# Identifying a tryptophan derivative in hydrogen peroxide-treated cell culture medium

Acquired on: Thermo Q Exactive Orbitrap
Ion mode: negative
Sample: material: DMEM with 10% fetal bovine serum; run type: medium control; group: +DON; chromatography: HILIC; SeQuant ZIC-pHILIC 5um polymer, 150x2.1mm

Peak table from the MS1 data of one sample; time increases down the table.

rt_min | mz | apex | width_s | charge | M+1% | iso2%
5.03 | 213.5134 | 2.9e4 | 33 | - | - | -
5.05 | 144.0656 | 2.8e4 | 39 | - | - | -
5.07 | 106.0595 | 2.6e5 | 8 | - | - | -
5.07 | 117.0546 | 1.3e5 | 34 | - | - | -
5.07 | 188.9387 | 8.1e4 | 140 | - | - | -
5.07 | 93.0448 | 5.9e4 | 46 | - | - | -
5.07 | 199.0812 | 3.8e4 | 39 | - | - | -
5.07 | 96.0444 | 3.7e4 | 123 | - | - | -
5.07 | 85.0396 | 3.4e4 | 42 | - | - | -
5.07 | 217.0920 | 2.8e4 | 57 | - | - | -
5.07 | 244.0838 | 2.8e4 | 17 | - | - | -
5.07 | 146.0480 | 2.8e4 | 31 | - | - | -
5.07 | 222.0629 | 2.7e4 | 24 | - | - | -
5.07 | 242.0794 | 2.6e4 | 24 | - | - | -
5.07 | 186.0666 | 2.4e4 | 36 | - | - | -
5.07 | 162.0857 | 2.4e4 | 29 | - | - | -
5.17 | 137.0346 | 2.1e5 | 31 | 1 | 6 | -
5.17 | 213.0116 | 1.2e5 | 26 | - | - | -
5.17 | 146.0601 | 6.6e4 | 29 | - | - | -
5.17 | 107.0559 | 3.8e4 | 10 | - | - | -
5.17 | 231.1348 | 2.4e4 | 34 | - | - | -
5.19 | 149.0639 | 6.7e4 | 26 | - | - | -
5.19 | 177.9994 | 4.5e4 | 22 | - | - | -
5.19 | 168.9986 | 3.3e4 | 19 | - | - | -
5.19 | 208.0645 | 2.8e4 | 32 | - | - | -
5.19 | 248.9975 | 2.8e4 | 22 | - | - | -
5.26 | 217.1077 | 3.6e4 | 38 | - | - | -
5.26 | 151.0061 | 3.0e4 | 21 | - | - | -
5.26 | 320.8959 | 2.2e4 | 29 | - | - | -
5.28 | 85.0284 | 2.3e5 | 29 | - | - | -
5.30 | 94.9961 | 4.1e4 | 26 | - | - | -
5.35 | 164.0345 | 5.3e4 | 23 | - | - | -
5.35 | 107.0157 | 4.7e4 | 8 | - | - | -
5.35 | 167.0471 | 3.2e4 | 35 | - | - | -
5.35 | 85.9985 | 2.7e4 | 32 | - | - | -
5.40 | 358.8808 | 2.5e4 | 17 | - | - | -
5.40 | 114.0676 | 2.2e4 | 36 | - | - | -
5.42 | 135.9865 | 6.0e4 | 21 | - | - | -
5.42 | 307.9573 | 2.9e4 | 16 | - | - | -
5.44 | 167.0147 | 2.3e4 | 22 | - | - | -
5.46 | 154.0137 | 1.1e5 | 19 | - | - | -
5.46 | 121.0284 | 8.7e4 | 30 | - | - | -
5.46 | 143.0354 | 5.5e4 | 12 | - | - | -
5.46 | 194.0487 | 4.3e4 | 25 | - | - | -
5.46 | 91.0389 | 3.8e4 | 38 | - | - | -
5.53 | 229.1443 | 3.5e4 | 22 | - | - | -
5.53 | 425.1445 | 2.9e4 | 22 | - | - | -
5.58 | 94.9630 | 3.9e4 | 19 | - | - | -
5.60 | 206.0100 | 1.0e5 | 22 | - | - | -
5.60 | 107.0156 | 5.3e4 | 16 | - | - | -
5.60 | 271.9825 | 3.5e4 | 25 | - | - | -
5.62 | 204.0661 | 1.2e5 | 23 | - | - | -
5.62 | 250.0002 | 4.8e4 | 22 | - | - | -
5.62 | 333.0437 | 4.7e4 | 10 | - | - | -
5.62 | 250.9955 | 4.5e4 | 22 | - | - | -
5.62 | 340.9826 | 4.2e4 | 18 | - | - | -
5.62 | 91.0390 | 3.1e4 | 49 | - | - | -
5.62 | 107.9330 | 2.9e4 | 19 | - | - | -
5.64 | 106.0204 | 2.2e5 | 15 | - | - | -
5.64 | 106.0600 | 1.9e5 | 10 | - | - | -
5.64 | 355.0256 | 8.7e4 | 16 | - | - | -
5.64 | 417.9612 | 7.5e4 | 11 | - | - | -
5.64 | 107.0557 | 6.9e4 | 17 | - | - | -
5.64 | 172.0972 | 5.9e4 | 29 | - | - | -
5.64 | 167.0165 | 5.7e4 | 21 | - | - | -
5.64 | 341.9800 | 5.0e4 | 17 | - | - | -
5.64 | 311.9750 | 3.5e4 | 18 | - | - | -
5.64 | 179.0343 | 3.3e4 | 20 | - | - | -
5.64 | 293.1761 | 2.6e4 | 28 | - | - | -
5.67 | 143.0353 | 6.9e4 | 7 | - | - | -
5.67 | 330.0882 | 2.6e4 | 19 | - | - | -
5.70 | 103.0390 | 1.2e5 | 29 | - | - | -
5.70 | 165.9778 | 9.0e4 | 19 | - | - | -
5.70 | 122.0430 | 2.4e4 | 14 | - | - | -
5.72 | 136.9904 | 4.1e4 | 17 | - | - | -
5.72 | 187.1081 | 3.1e4 | 29 | - | - | -
5.72 | 195.9684 | 2.3e4 | 27 | - | - | -
5.74 | 115.0390 | 2.6e5 | 30 | - | - | -
5.74 | 433.1154 | 8.6e4 | 7 | - | - | -
5.74 | 166.0559 | 7.4e4 | 19 | - | - | -
5.74 | 73.5416 | 5.0e4 | 19 | - | - | -
5.74 | 114.0290 | 4.1e4 | 10 | - | - | -
5.74 | 184.9673 | 3.5e4 | 19 | - | - | -
5.74 | 135.9886 | 3.1e4 | 21 | - | - | -
5.74 | 72.9738 | 2.3e4 | 19 | - | - | -
5.76 | 111.0189 | 1.6e5 | 22 | - | - | -
5.76 | 241.0841 | 1.0e5 | 40 | - | - | -
5.76 | 187.0983 | 5.9e4 | 43 | - | - | -
5.76 | 144.0432 | 5.7e4 | 19 | - | - | -
5.76 | 137.0540 | 5.4e4 | 44 | - | - | -
5.76 | 141.0195 | 5.2e4 | 8 | - | - | -
5.76 | 246.0995 | 4.4e4 | 28 | - | - | -
5.76 | 188.0823 | 4.4e4 | 40 | - | - | -
5.76 | 250.0846 | 4.4e4 | 27 | - | - | -
5.76 | 192.0772 | 4.2e4 | 40 | - | - | -
5.76 | 253.1207 | 4.0e4 | 44 | - | - | -
5.76 | 256.0952 | 3.9e4 | 31 | - | - | -
5.76 | 185.0700 | 3.3e4 | 42 | - | - | -
5.76 | 221.1040 | 3.2e4 | 17 | - | - | -
5.76 | 186.0667 | 3.1e4 | 49 | - | - | -
